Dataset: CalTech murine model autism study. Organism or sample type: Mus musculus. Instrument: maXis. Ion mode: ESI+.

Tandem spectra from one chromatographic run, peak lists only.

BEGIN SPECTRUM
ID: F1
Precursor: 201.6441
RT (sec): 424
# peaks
84.093 / 38.6
94.068 / 47.1
129.024 / 50.0
132.956 / 47.1
147.964 / 27.1
153.022 / 40.0
178.117 / 100.0
178.215 / 17.1
178.882 / 48.6
179.087 / 47.1
184.070 / 45.7
187.054 / 40.0
187.115 / 94.3
188.135 / 74.3
193.136 / 48.6
193.161 / 41.4
197.142 / 38.6
END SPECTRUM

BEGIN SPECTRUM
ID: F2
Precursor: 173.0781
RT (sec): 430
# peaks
131.030 / 7.2
149.938 / 5.3
155.975 / 6.7
161.993 / 8.0
173.078 / 100.0
END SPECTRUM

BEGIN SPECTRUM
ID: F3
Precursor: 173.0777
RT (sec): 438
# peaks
87.057 / 8.9
130.061 / 6.3
149.035 / 7.6
154.966 / 6.0
173.078 / 100.0
END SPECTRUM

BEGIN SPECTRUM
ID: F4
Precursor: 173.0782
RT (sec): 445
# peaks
130.941 / 4.1
130.963 / 11.2
130.990 / 10.6
132.887 / 11.6
149.945 / 10.9
154.962 / 7.2
170.088 / 10.6
173.078 / 100.0
END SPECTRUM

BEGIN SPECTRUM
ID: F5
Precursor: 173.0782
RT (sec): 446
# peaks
84.952 / 8.9
131.929 / 12.3
133.959 / 6.4
137.962 / 4.7
153.981 / 5.9
155.083 / 7.8
167.969 / 5.9
171.061 / 7.2
173.078 / 100.0
END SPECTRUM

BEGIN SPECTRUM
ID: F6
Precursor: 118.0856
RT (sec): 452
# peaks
75.932 / 4.2
118.086 / 100.0
END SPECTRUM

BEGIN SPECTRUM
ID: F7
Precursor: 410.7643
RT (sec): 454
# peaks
163.016 / 20.9
172.995 / 22.5
193.055 / 17.1
209.101 / 19.4
216.985 / 20.9
296.795 / 18.6
336.157 / 22.5
343.191 / 100.0
344.210 / 31.0
354.075 / 20.2
357.224 / 20.2
361.204 / 50.4
362.206 / 18.6
362.914 / 19.4
367.710 / 22.5
370.903 / 23.3
372.301 / 17.1
410.769 / 47.3
END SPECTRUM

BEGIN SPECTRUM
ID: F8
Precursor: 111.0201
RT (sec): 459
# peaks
87.003 / 76.9
88.005 / 73.1
88.024 / 29.8
96.006 / 100.0
97.011 / 32.7
99.014 / 20.2
99.994 / 26.0
100.016 / 42.3
102.061 / 11.5
106.017 / 25.0
107.011 / 48.1
111.023 / 26.9
END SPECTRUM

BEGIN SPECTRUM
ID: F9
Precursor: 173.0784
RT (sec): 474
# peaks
120.951 / 10.3
130.063 / 15.3
144.101 / 9.9
148.944 / 9.2
154.967 / 8.4
167.936 / 13.0
173.077 / 100.0
END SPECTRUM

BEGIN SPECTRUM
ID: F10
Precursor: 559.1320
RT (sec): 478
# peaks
205.144 / 11.8
216.098 / 10.5
225.048 / 18.3
239.030 / 9.6
244.795 / 13.5
282.981 / 17.9
301.054 / 15.7
357.069 / 10.0
367.197 / 10.5
373.105 / 12.2
390.109 / 10.5
440.730 / 8.7
459.134 / 9.2
479.337 / 9.2
500.291 / 10.5
540.421 / 9.2
556.905 / 9.6
559.138 / 100.0
END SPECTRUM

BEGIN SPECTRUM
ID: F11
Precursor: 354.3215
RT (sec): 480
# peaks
82.948 / 13.8
120.081 / 6.7
151.037 / 12.1
248.902 / 19.6
257.074 / 11.2
267.264 / 9.8
280.118 / 7.6
307.821 / 8.9
314.290 / 11.6
329.911 / 16.1
331.300 / 47.3
332.305 / 11.6
348.880 / 11.6
349.315 / 10.7
350.319 / 12.1
351.310 / 9.4
354.321 / 100.0
END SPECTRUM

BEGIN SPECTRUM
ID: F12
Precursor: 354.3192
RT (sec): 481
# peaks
75.017 / 26.3
130.069 / 13.7
149.102 / 13.7
150.014 / 11.7
157.113 / 12.2
256.251 / 9.3
268.829 / 20.0
285.180 / 11.2
287.050 / 13.7
303.272 / 9.3
313.164 / 16.1
313.287 / 28.8
316.094 / 13.2
331.299 / 73.2
332.278 / 10.7
332.306 / 10.2
348.806 / 9.8
354.322 / 100.0
END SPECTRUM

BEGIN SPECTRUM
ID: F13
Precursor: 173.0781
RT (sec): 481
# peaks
94.943 / 5.3
110.978 / 5.7
114.092 / 5.3
130.059 / 17.7
131.029 / 7.2
132.886 / 6.4
133.928 / 3.6
149.946 / 7.2
150.896 / 7.2
167.949 / 5.0
169.949 / 5.3
173.078 / 100.0
END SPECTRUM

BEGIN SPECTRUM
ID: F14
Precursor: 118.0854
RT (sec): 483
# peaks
94.943 / 8.5
118.086 / 100.0
END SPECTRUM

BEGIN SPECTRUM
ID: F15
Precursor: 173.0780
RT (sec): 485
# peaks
128.915 / 7.9
130.063 / 7.5
145.043 / 8.2
148.939 / 8.2
150.948 / 10.4
173.080 / 100.0
END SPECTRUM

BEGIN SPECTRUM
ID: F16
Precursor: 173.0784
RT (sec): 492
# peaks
130.061 / 7.6
132.886 / 5.1
135.927 / 13.3
140.949 / 11.4
151.938 / 9.8
155.978 / 15.2
157.935 / 6.6
173.076 / 100.0
END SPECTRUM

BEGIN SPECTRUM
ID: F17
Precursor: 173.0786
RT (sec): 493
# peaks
127.071 / 8.2
130.058 / 14.7
150.015 / 7.2
173.076 / 100.0
END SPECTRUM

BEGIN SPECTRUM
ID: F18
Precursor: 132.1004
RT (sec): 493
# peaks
81.957 / 17.9
86.098 / 61.9
88.003 / 27.4
89.011 / 35.7
97.009 / 44.0
98.006 / 34.5
103.069 / 41.7
106.014 / 34.5
108.947 / 38.1
110.017 / 27.4
111.011 / 40.5
112.017 / 39.3
113.963 / 29.8
115.019 / 21.4
115.964 / 27.4
120.008 / 32.2
120.025 / 38.1
132.104 / 100.0
END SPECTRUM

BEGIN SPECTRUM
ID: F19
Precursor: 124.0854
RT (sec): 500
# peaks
80.055 / 3.6
97.027 / 5.2
102.020 / 4.6
111.956 / 5.5
124.086 / 100.0
END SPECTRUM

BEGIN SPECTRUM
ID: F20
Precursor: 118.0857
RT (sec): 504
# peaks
106.989 / 10.8
118.086 / 100.0
END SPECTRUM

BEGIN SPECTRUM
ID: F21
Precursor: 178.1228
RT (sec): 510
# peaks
112.991 / 11.0
119.048 / 20.6
136.084 / 14.7
138.101 / 8.7
153.937 / 8.7
162.107 / 16.1
178.124 / 100.0
END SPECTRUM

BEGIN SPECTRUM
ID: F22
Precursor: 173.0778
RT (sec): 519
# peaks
130.064 / 9.0
151.941 / 6.2
155.974 / 3.5
161.912 / 10.6
167.948 / 5.4
173.077 / 100.0
END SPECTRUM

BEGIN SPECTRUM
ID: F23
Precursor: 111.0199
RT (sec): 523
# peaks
83.996 / 25.9
88.005 / 62.5
97.008 / 100.0
98.006 / 33.9
106.018 / 58.1
END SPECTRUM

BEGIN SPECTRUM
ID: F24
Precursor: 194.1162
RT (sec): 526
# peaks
114.991 / 8.5
135.042 / 38.1
149.008 / 3.9
152.079 / 7.5
194.115 / 100.0
END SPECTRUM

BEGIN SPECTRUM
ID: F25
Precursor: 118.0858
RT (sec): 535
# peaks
76.933 / 19.6
118.086 / 100.0
END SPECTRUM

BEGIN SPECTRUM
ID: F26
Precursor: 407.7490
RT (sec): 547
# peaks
147.002 / 49.3
157.017 / 41.6
167.034 / 37.7
171.035 / 37.7
174.990 / 45.5
178.117 / 42.8
181.029 / 68.8
184.077 / 98.7
203.019 / 49.3
210.098 / 49.3
223.996 / 36.4
241.099 / 35.1
256.029 / 35.1
286.036 / 42.8
337.164 / 100.0
338.171 / 79.2
352.115 / 46.8
361.220 / 52.0
END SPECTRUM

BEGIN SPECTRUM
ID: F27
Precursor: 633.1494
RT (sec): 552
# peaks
209.007 / 6.7
210.010 / 6.7
225.074 / 8.9
278.874 / 6.2
282.060 / 6.0
287.014 / 5.5
300.064 / 6.9
301.048 / 7.9
316.038 / 5.7
337.149 / 8.2
357.072 / 10.7
371.101 / 15.6
374.101 / 5.7
413.272 / 6.2
445.095 / 6.5
622.750 / 6.2
631.440 / 8.2
633.151 / 100.0
END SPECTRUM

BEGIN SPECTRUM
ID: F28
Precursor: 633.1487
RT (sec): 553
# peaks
160.858 / 10.6
180.135 / 5.2
207.037 / 6.2
223.788 / 4.5
224.062 / 5.0
272.248 / 4.3
353.239 / 5.2
356.063 / 5.8
357.067 / 4.7
359.002 / 5.0
361.019 / 5.6
372.103 / 6.0
373.055 / 4.5
373.097 / 6.7
375.078 / 5.0
629.176 / 5.0
630.576 / 8.0
633.147 / 100.0
END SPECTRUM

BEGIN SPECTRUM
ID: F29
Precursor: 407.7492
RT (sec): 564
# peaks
116.917 / 21.9
140.997 / 16.4
155.993 / 18.5
156.892 / 17.1
167.036 / 28.1
189.011 / 17.1
198.997 / 19.9
205.005 / 18.5
207.069 / 21.2
215.010 / 22.6
221.083 / 16.4
239.024 / 17.8
245.037 / 21.2
334.168 / 43.1
337.163 / 100.0
352.175 / 17.8
398.340 / 31.5
406.242 / 31.5
END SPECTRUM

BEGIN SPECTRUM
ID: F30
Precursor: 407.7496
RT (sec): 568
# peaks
125.030 / 40.8
140.984 / 32.4
156.999 / 60.5
163.010 / 45.1
165.161 / 38.0
183.046 / 26.8
184.071 / 70.4
185.074 / 29.6
202.001 / 38.0
225.046 / 28.2
264.268 / 31.0
335.165 / 66.2
337.167 / 100.0
339.157 / 53.5
354.190 / 29.6
368.193 / 32.4
390.084 / 39.4
405.351 / 36.6
END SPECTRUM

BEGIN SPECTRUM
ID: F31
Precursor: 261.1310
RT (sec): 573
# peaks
161.103 / 7.6
195.982 / 10.4
215.884 / 5.2
227.062 / 8.0
236.891 / 10.0
261.130 / 100.0
END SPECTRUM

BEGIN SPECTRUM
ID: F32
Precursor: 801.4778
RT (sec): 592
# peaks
86.094 / 9.8
124.999 / 7.5
146.981 / 17.1
184.073 / 84.1
199.136 / 6.8
383.245 / 6.8
405.224 / 16.1
419.236 / 12.7
500.657 / 6.3
599.487 / 8.6
603.348 / 8.2
604.358 / 6.5
621.483 / 10.3
797.542 / 10.3
798.519 / 7.7
799.541 / 9.2
799.668 / 8.9
801.469 / 100.0
END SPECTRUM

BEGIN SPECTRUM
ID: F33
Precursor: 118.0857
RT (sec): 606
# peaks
117.112 / 11.9
117.954 / 9.1
117.982 / 7.3
118.086 / 100.0
END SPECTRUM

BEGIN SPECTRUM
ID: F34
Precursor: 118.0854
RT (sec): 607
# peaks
94.935 / 6.2
118.084 / 100.0
END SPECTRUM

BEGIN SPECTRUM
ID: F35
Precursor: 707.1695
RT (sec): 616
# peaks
148.065 / 4.3
167.062 / 4.4
184.075 / 8.9
225.031 / 5.4
225.062 / 6.1
285.009 / 4.9
301.083 / 5.9
302.213 / 5.7
302.825 / 4.3
342.771 / 3.8
361.013 / 3.8
373.094 / 3.8
447.116 / 3.9
692.439 / 5.7
703.549 / 5.6
703.583 / 10.8
704.550 / 5.6
707.169 / 100.0
END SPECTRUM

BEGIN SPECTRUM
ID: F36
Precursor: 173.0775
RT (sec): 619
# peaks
130.062 / 7.3
133.928 / 3.4
137.962 / 5.2
143.982 / 9.7
145.080 / 3.9
158.985 / 6.0
173.080 / 100.0
END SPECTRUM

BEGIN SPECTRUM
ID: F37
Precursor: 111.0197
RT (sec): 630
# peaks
88.004 / 42.7
97.009 / 56.5
98.007 / 18.8
100.012 / 25.4
105.955 / 23.9
106.015 / 100.0
109.020 / 22.5
END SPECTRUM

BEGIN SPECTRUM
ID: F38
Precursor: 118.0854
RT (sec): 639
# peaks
75.053 / 15.1
118.086 / 100.0
END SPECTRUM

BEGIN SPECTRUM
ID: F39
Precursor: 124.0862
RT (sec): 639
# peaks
123.090 / 11.2
123.964 / 3.0
124.033 / 0.7
124.086 / 100.0
END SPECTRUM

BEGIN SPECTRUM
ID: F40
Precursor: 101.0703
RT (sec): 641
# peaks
98.007 / 13.7
101.070 / 100.0
END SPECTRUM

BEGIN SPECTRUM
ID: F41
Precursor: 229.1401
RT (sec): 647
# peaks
80.950 / 8.0
117.957 / 9.6
119.941 / 11.6
137.989 / 12.0
145.957 / 9.3
156.035 / 7.6
167.065 / 6.0
182.891 / 8.3
189.107 / 7.6
200.969 / 4.0
229.143 / 100.0
END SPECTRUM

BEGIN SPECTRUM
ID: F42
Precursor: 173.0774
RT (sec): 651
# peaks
130.063 / 13.9
133.933 / 7.1
148.971 / 9.2
173.079 / 100.0
END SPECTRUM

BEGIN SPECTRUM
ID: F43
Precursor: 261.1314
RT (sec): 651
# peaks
149.062 / 10.8
177.109 / 6.8
184.869 / 4.8
228.889 / 8.0
245.076 / 7.2
255.898 / 8.0
261.132 / 100.0
END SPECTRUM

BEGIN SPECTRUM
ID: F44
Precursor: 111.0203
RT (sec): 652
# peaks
78.997 / 7.9
96.009 / 21.1
97.008 / 100.0
100.007 / 34.2
103.103 / 21.1
106.015 / 77.0
109.018 / 49.3
111.020 / 36.8
END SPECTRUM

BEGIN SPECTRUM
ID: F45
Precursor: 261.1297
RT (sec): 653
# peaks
228.899 / 10.7
245.064 / 8.6
251.912 / 12.0
256.875 / 8.6
259.119 / 9.4
261.132 / 100.0
END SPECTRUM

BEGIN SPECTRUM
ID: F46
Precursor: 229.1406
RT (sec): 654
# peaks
131.968 / 5.2
133.099 / 4.1
141.984 / 3.5
144.025 / 7.9
182.890 / 5.7
189.109 / 8.4
224.872 / 8.7
229.140 / 100.0
END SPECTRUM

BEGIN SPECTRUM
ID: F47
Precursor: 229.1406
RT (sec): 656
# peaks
148.043 / 7.4
148.090 / 4.1
149.069 / 8.5
174.103 / 5.8
181.971 / 5.5
184.886 / 6.6
186.958 / 5.2
188.082 / 6.3
190.096 / 5.8
219.984 / 3.6
229.142 / 100.0
END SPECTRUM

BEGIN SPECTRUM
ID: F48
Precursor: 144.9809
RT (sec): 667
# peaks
85.040 / 7.6
118.979 / 6.0
119.975 / 4.4
121.965 / 100.0
122.961 / 12.5
123.965 / 14.9
131.963 / 14.1
134.976 / 6.3
144.982 / 80.7
END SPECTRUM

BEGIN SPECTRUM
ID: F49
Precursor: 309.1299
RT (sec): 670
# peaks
80.946 / 6.4
82.944 / 13.7
101.056 / 6.4
111.114 / 5.2
176.115 / 5.8
184.888 / 5.5
184.901 / 8.5
214.875 / 7.6
215.052 / 6.7
240.090 / 8.2
244.850 / 9.1
246.056 / 7.6
256.087 / 4.6
274.088 / 6.1
292.094 / 7.9
309.131 / 100.0
END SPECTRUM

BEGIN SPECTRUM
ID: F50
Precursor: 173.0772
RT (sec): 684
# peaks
92.965 / 6.1
100.972 / 12.5
133.928 / 7.1
148.069 / 6.6
171.073 / 8.2
173.078 / 100.0
END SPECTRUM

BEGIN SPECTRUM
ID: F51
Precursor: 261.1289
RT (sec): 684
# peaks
80.948 / 7.1
85.101 / 7.4
90.975 / 7.4
184.888 / 7.1
220.863 / 5.3
227.049 / 8.7
233.892 / 12.7
233.944 / 13.0
237.012 / 8.7
240.881 / 10.5
255.869 / 4.6
261.129 / 100.0
END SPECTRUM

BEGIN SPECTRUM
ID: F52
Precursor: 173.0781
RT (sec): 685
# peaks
130.061 / 16.8
145.080 / 10.7
156.139 / 4.8
173.078 / 100.0
END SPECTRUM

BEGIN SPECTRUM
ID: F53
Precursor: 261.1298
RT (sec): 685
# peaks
90.974 / 8.8
165.088 / 8.2
177.098 / 9.4
180.991 / 9.9
194.010 / 4.8
242.118 / 6.8
259.112 / 5.7
261.130 / 100.0
END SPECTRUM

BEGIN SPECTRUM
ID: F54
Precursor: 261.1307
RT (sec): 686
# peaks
80.949 / 8.1
90.975 / 9.5
135.002 / 7.8
148.090 / 11.2
149.105 / 8.8
149.980 / 6.4
160.113 / 7.8
210.882 / 8.5
217.103 / 8.1
261.133 / 100.0
END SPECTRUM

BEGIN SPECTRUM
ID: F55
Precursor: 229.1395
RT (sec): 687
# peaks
80.970 / 4.7
86.093 / 4.2
90.979 / 12.2
145.955 / 4.7
148.086 / 4.9
171.072 / 3.7
181.974 / 11.2
184.092 / 6.3
184.887 / 10.1
189.116 / 4.7
229.140 / 100.0
END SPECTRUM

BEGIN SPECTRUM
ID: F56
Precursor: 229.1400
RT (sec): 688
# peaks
95.084 / 11.5
119.976 / 14.0
160.949 / 9.0
164.089 / 9.0
184.888 / 9.7
202.898 / 7.2
204.991 / 6.5
229.142 / 100.0
END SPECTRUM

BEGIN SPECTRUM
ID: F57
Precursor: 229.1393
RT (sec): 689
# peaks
145.958 / 4.1
186.981 / 3.5
188.091 / 5.3
190.904 / 8.6
210.095 / 6.5
229.140 / 100.0
END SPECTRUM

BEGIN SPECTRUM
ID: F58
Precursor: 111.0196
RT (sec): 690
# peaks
86.997 / 7.6
87.993 / 25.7
88.006 / 27.1
90.959 / 9.0
91.006 / 20.8
96.007 / 30.6
97.008 / 85.4
97.954 / 17.4
100.011 / 38.2
106.018 / 41.7
109.002 / 22.9
109.018 / 100.0
109.045 / 24.3
END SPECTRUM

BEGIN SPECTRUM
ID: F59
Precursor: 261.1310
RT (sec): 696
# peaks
80.948 / 5.5
86.046 / 11.1
184.890 / 7.2
202.129 / 3.9
204.077 / 7.5
244.126 / 5.2
251.908 / 8.8
261.133 / 100.0
END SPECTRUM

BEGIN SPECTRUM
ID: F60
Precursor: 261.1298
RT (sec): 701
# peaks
80.946 / 8.2
175.104 / 6.2
195.811 / 5.2
201.091 / 7.1
202.896 / 6.8
222.861 / 6.8
227.055 / 9.5
228.848 / 3.8
231.886 / 7.1
261.131 / 100.0
END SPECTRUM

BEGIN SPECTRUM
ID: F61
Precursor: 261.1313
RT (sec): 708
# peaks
191.900 / 8.5
210.886 / 8.5
218.873 / 8.5
233.893 / 3.2
234.867 / 6.9
238.874 / 6.6
239.005 / 8.8
256.893 / 4.5
259.286 / 5.1
261.131 / 100.0
END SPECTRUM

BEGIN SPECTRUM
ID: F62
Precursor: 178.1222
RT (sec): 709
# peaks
119.048 / 17.9
135.029 / 12.0
136.089 / 8.4
137.081 / 10.4
178.120 / 100.0
END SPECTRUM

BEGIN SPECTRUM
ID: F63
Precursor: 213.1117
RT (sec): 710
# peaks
126.128 / 7.2
130.077 / 9.9
213.114 / 100.0
END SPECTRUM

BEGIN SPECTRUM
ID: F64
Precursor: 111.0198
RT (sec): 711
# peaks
97.008 / 100.0
100.946 / 12.5
101.011 / 18.5
106.011 / 7.1
107.013 / 37.0
109.016 / 14.7
END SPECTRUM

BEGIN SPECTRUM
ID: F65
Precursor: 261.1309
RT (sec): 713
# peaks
118.974 / 9.3
137.034 / 8.2
189.088 / 3.2
189.890 / 13.7
192.983 / 6.1
201.902 / 7.9
202.044 / 4.1
206.124 / 7.6
210.886 / 7.6
220.863 / 7.3
259.111 / 5.0
261.129 / 100.0
END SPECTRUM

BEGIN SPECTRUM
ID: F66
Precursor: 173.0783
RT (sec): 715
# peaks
101.072 / 10.9
130.062 / 7.0
131.078 / 8.9
147.088 / 7.3
173.078 / 100.0
END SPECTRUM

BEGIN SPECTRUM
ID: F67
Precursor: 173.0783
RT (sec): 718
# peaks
117.055 / 4.5
130.062 / 9.6
157.088 / 8.5
173.079 / 100.0
END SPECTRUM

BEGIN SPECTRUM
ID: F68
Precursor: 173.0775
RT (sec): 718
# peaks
130.058 / 8.1
132.079 / 8.4
147.056 / 5.5
173.077 / 100.0
END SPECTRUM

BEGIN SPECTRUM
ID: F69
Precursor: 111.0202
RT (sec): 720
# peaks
83.999 / 16.7
87.007 / 24.7
88.004 / 54.0
97.009 / 100.0
98.011 / 40.0
106.016 / 78.0
109.023 / 21.3
END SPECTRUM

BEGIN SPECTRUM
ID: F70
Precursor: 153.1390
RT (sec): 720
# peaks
135.086 / 4.8
153.139 / 100.0
END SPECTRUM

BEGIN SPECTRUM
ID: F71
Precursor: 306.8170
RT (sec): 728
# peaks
80.947 / 56.5
82.945 / 7.0
88.021 / 5.7
91.049 / 5.2
140.901 / 14.3
158.917 / 7.8
190.893 / 13.9
191.067 / 8.3
235.900 / 10.9
238.006 / 11.7
253.993 / 13.9
258.792 / 7.8
267.128 / 4.8
305.151 / 100.0
305.248 / 12.2
305.303 / 18.3
END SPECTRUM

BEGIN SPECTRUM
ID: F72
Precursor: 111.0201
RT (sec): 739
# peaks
78.999 / 18.6
88.005 / 52.2
91.007 / 14.3
97.010 / 100.0
106.016 / 37.9
109.017 / 18.0
END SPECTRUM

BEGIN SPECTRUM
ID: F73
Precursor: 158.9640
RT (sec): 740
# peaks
90.976 / 100.0
125.097 / 8.8
END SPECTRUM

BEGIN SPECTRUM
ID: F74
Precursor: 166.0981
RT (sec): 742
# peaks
84.046 / 8.1
124.088 / 57.8
125.070 / 7.1
126.075 / 5.1
133.974 / 5.1
134.850 / 7.1
136.955 / 3.8
147.091 / 5.6
148.094 / 5.6
166.099 / 100.0
END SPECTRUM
